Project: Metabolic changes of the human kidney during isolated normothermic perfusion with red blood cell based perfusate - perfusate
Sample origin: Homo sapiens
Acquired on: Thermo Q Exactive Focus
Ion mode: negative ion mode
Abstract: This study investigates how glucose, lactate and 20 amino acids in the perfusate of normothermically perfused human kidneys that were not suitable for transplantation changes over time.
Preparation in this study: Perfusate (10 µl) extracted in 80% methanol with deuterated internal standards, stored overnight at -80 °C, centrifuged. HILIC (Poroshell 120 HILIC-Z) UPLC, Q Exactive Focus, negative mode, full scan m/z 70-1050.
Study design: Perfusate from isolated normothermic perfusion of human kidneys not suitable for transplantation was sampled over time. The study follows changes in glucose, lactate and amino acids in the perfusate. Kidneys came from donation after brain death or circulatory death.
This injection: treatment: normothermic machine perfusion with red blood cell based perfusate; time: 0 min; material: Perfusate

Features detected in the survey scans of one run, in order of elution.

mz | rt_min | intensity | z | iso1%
119.070 | 7.75 | 2.8e4 | - | -
249.095 | 7.75 | 2.0e5 | 1 | 8
360.122 | 7.75 | 1.3e5 | - | -
265.075 | 7.75 | 3.4e4 | - | -
261.059 | 7.76 | 8.1e4 | - | -
381.101 | 7.76 | 4.6e4 | - | -
287.082 | 7.76 | 3.9e4 | - | -
321.080 | 7.76 | 1.7e5 | - | -
366.163 | 7.76 | 7.7e4 | - | -
72.993 | 7.76 | 4.2e4 | - | -
264.072 | 7.77 | 2.5e5 | - | -
153.017 | 7.77 | 7.5e4 | - | -
125.024 | 7.78 | 6.5e4 | - | -
371.126 | 7.79 | 4.3e4 | - | -
123.022 | 7.80 | 3.0e4 | - | -
185.093 | 7.81 | 7.5e4 | - | -
161.935 | 7.83 | 6.6e4 | - | -
105.017 | 7.83 | 4.2e4 | - | -
125.900 | 7.83 | 2.9e4 | - | -
149.045 | 7.85 | 2.0e5 | - | -
549.184 | 7.86 | 3.1e4 | - | -
168.089 | 7.87 | 2.9e4 | - | -
167.083 | 7.88 | 4.4e4 | - | -
102.028 | 7.88 | 3.8e4 | - | -
178.992 | 7.88 | 2.9e4 | - | -
375.168 | 7.88 | 2.9e4 | - | -
117.019 | 7.89 | 6.6e4 | - | -
247.124 | 7.89 | 4.4e4 | - | -
129.019 | 7.89 | 5.3e4 | - | -
125.900 | 7.89 | 3.0e4 | - | -
118.927 | 7.92 | 7.9e4 | - | -
119.070 | 7.92 | 3.4e4 | - | -
162.049 | 7.92 | 9.2e4 | - | -
114.028 | 7.92 | 5.0e4 | - | -
370.124 | 7.93 | 2.8e5 | - | -
448.131 | 7.93 | 4.0e4 | - | -
166.013 | 7.93 | 8.8e4 | - | -
125.900 | 7.95 | 4.0e4 | - | -
249.024 | 7.95 | 3.2e4 | - | -
159.939 | 7.96 | 2.5e5 | - | -
267.072 | 7.96 | 5.4e4 | - | -
245.114 | 7.96 | 3.5e4 | - | -
169.025 | 7.96 | 5.5e4 | - | -
305.996 | 7.96 | 4.4e4 | - | -
335.049 | 7.99 | 1.4e5 | 1 | 12
156.944 | 7.99 | 5.6e4 | - | -
175.025 | 7.99 | 2.9e4 | - | -
251.998 | 7.99 | 3.9e4 | - | -
216.964 | 7.99 | 3.1e4 | - | -
454.106 | 7.99 | 2.9e4 | - | -
120.035 | 8.00 | 1.0e5 | - | -
278.092 | 8.00 | 8.3e4 | - | -
347.083 | 8.00 | 4.8e4 | - | -
125.900 | 8.00 | 4.7e4 | - | -
117.049 | 8.00 | 3.1e4 | - | -
266.049 | 8.00 | 2.9e4 | - | -
131.035 | 8.01 | 2.2e5 | - | -
376.164 | 8.01 | 9.1e4 | 1 | 16
350.103 | 8.01 | 3.0e4 | - | -
187.041 | 8.02 | 1.2e5 | - | -
182.032 | 8.02 | 2.6e5 | - | -
165.005 | 8.02 | 2.0e5 | - | -
266.946 | 8.02 | 1.0e5 | - | -
270.063 | 8.02 | 4.2e4 | - | -
306.993 | 8.03 | 1.7e5 | - | -
119.000 | 8.03 | 3.9e4 | - | -
344.134 | 8.03 | 3.0e4 | - | -
75.009 | 8.04 | 1.4e5 | - | -
230.016 | 8.04 | 1.1e5 | - | -
168.018 | 8.04 | 5.6e4 | - | -
156.912 | 8.05 | 5.1e4 | - | -
189.003 | 8.05 | 3.5e4 | - | -
181.137 | 8.06 | 1.1e5 | - | -
221.049 | 8.06 | 6.1e4 | - | -
299.007 | 8.06 | 2.5e5 | - | -
119.001 | 8.06 | 3.2e4 | - | -
239.030 | 8.07 | 4.5e4 | - | -
147.946 | 8.07 | 3.7e4 | - | -
123.902 | 8.08 | 1.2e5 | - | -
181.005 | 8.09 | 1.2e5 | - | -
267.091 | 8.09 | 7.3e4 | - | -
349.099 | 8.09 | 1.9e5 | - | -
255.072 | 8.09 | 4.4e4 | - | -
85.029 | 8.10 | 9.1e4 | - | -
399.127 | 8.10 | 6.4e4 | - | -
383.116 | 8.10 | 4.2e4 | - | -
125.900 | 8.10 | 3.9e4 | - | -
124.066 | 8.10 | 7.2e4 | - | -
243.045 | 8.11 | 3.3e4 | - | -
237.061 | 8.11 | 3.2e4 | - | -
125.900 | 8.11 | 4.0e4 | - | -
213.964 | 8.11 | 3.2e4 | - | -
181.136 | 8.12 | 1.2e5 | - | -
257.087 | 8.13 | 7.5e4 | - | -
159.886 | 8.13 | 3.2e4 | - | -
300.008 | 8.13 | 3.2e4 | - | -
206.072 | 8.14 | 5.3e4 | - | -
285.056 | 8.15 | 4.1e4 | - | -
138.860 | 8.15 | 4.4e4 | - | -
119.070 | 8.16 | 3.4e4 | - | -
203.053 | 8.17 | 2.3e5 | 1 | 13
346.150 | 8.17 | 4.6e4 | - | -
207.068 | 8.17 | 1.7e5 | - | -
137.035 | 8.17 | 9.1e4 | - | -
181.136 | 8.18 | 1.3e5 | - | -
145.050 | 8.18 | 4.1e4 | - | -
295.064 | 8.18 | 4.0e4 | - | -
308.060 | 8.18 | 3.1e4 | - | -
297.012 | 8.18 | 2.9e4 | - | -
263.074 | 8.20 | 2.3e5 | - | -
158.910 | 8.20 | 3.3e4 | - | -
331.051 | 8.20 | 3.1e4 | - | -
164.064 | 8.20 | 4.3e4 | - | -
217.134 | 8.21 | 3.5e4 | - | -
71.014 | 8.22 | 2.2e5 | - | -
323.095 | 8.22 | 1.7e5 | - | -
221.066 | 8.23 | 3.8e4 | - | -
385.132 | 8.24 | 4.7e4 | - | -
125.900 | 8.24 | 3.6e4 | - | -
245.064 | 8.24 | 3.2e4 | - | -
326.109 | 8.24 | 3.2e4 | - | -
71.014 | 8.26 | 2.4e5 | - | -
249.061 | 8.27 | 6.3e4 | - | -
226.065 | 8.27 | 3.3e4 | - | -
229.119 | 8.27 | 1.3e5 | - | -
329.128 | 8.27 | 3.2e4 | - | -
315.142 | 8.27 | 3.1e4 | - | -
185.994 | 8.28 | 3.0e4 | - | -
181.138 | 8.28 | 1.2e5 | - | -
468.157 | 8.28 | 7.7e4 | - | -
147.049 | 8.28 | 5.5e4 | - | -
332.096 | 8.28 | 5.1e4 | - | -
116.035 | 8.28 | 4.2e4 | - | -
374.144 | 8.28 | 3.2e4 | - | -
71.014 | 8.29 | 2.1e5 | - | -
328.124 | 8.29 | 2.0e5 | - | -
207.139 | 8.29 | 3.0e4 | - | -
210.038 | 8.30 | 1.2e5 | - | -
228.960 | 8.30 | 3.1e4 | - | -
279.059 | 8.30 | 3.4e4 | - | -
129.032 | 8.30 | 3.3e4 | - | -
125.900 | 8.31 | 3.0e4 | - | -
213.012 | 8.32 | 4.9e4 | - | -
125.900 | 8.32 | 4.4e4 | - | -
216.963 | 8.32 | 3.3e4 | - | -
415.121 | 8.33 | 8.2e4 | 1 | 21
432.136 | 8.33 | 6.3e4 | - | -
119.070 | 8.33 | 3.6e4 | - | -
119.000 | 8.34 | 4.1e4 | - | -
450.147 | 8.37 | 4.0e4 | - | -
353.144 | 8.37 | 3.0e4 | - | -
181.005 | 8.38 | 1.1e5 | - | -
375.058 | 8.38 | 5.8e4 | - | -
136.863 | 8.38 | 2.6e5 | - | -
215.129 | 8.38 | 5.4e4 | - | -
107.016 | 8.38 | 3.0e4 | - | -
119.069 | 8.39 | 4.1e4 | - | -
310.150 | 8.39 | 2.9e4 | - | -
209.064 | 8.40 | 4.0e4 | - | -
389.117 | 8.40 | 3.1e4 | - | -
232.105 | 8.40 | 3.1e4 | - | -
229.070 | 8.40 | 2.9e4 | - | -
284.982 | 8.40 | 1.5e5 | - | -
365.120 | 8.41 | 2.0e5 | 1 | 19
281.997 | 8.41 | 9.1e4 | - | -
181.007 | 8.41 | 8.5e4 | - | -
127.076 | 8.41 | 8.1e4 | - | -
267.059 | 8.41 | 7.9e4 | - | -
561.201 | 8.41 | 4.9e4 | - | -
279.002 | 8.41 | 4.6e4 | - | -
186.053 | 8.41 | 3.6e4 | - | -
207.038 | 8.41 | 3.3e4 | - | -
472.142 | 8.41 | 7.6e4 | 1 | 25
312.165 | 8.41 | 4.3e4 | - | -
141.067 | 8.42 | 2.8e5 | 1 | 10
71.014 | 8.42 | 1.4e5 | - | -
181.005 | 8.43 | 6.8e4 | - | -
286.047 | 8.47 | 3.2e4 | - | -
119.001 | 8.47 | 3.5e4 | - | -
476.143 | 8.49 | 3.4e4 | - | -
71.014 | 8.49 | 9.2e4 | - | -
181.004 | 8.51 | 4.2e4 | - | -
475.110 | 8.52 | 2.9e4 | - | -
324.052 | 8.53 | 6.0e4 | - | -
284.049 | 8.54 | 1.2e5 | - | -
119.069 | 8.55 | 3.8e4 | - | -
119.070 | 8.56 | 3.2e4 | - | -
131.090 | 8.59 | 1.2e5 | - | -
346.992 | 8.59 | 1.1e5 | - | -
349.074 | 8.59 | 1.0e5 | - | -
305.100 | 8.59 | 7.7e4 | - | -
71.014 | 8.59 | 5.5e4 | - | -
187.072 | 8.62 | 1.1e5 | - | -
71.014 | 8.62 | 5.2e4 | - | -
173.045 | 8.62 | 5.0e4 | - | -
155.874 | 8.62 | 4.1e4 | - | -
125.900 | 8.64 | 3.5e4 | - | -
286.047 | 8.65 | 3.2e4 | - | -
119.000 | 8.67 | 3.8e4 | - | -
171.077 | 8.69 | 4.5e4 | - | -
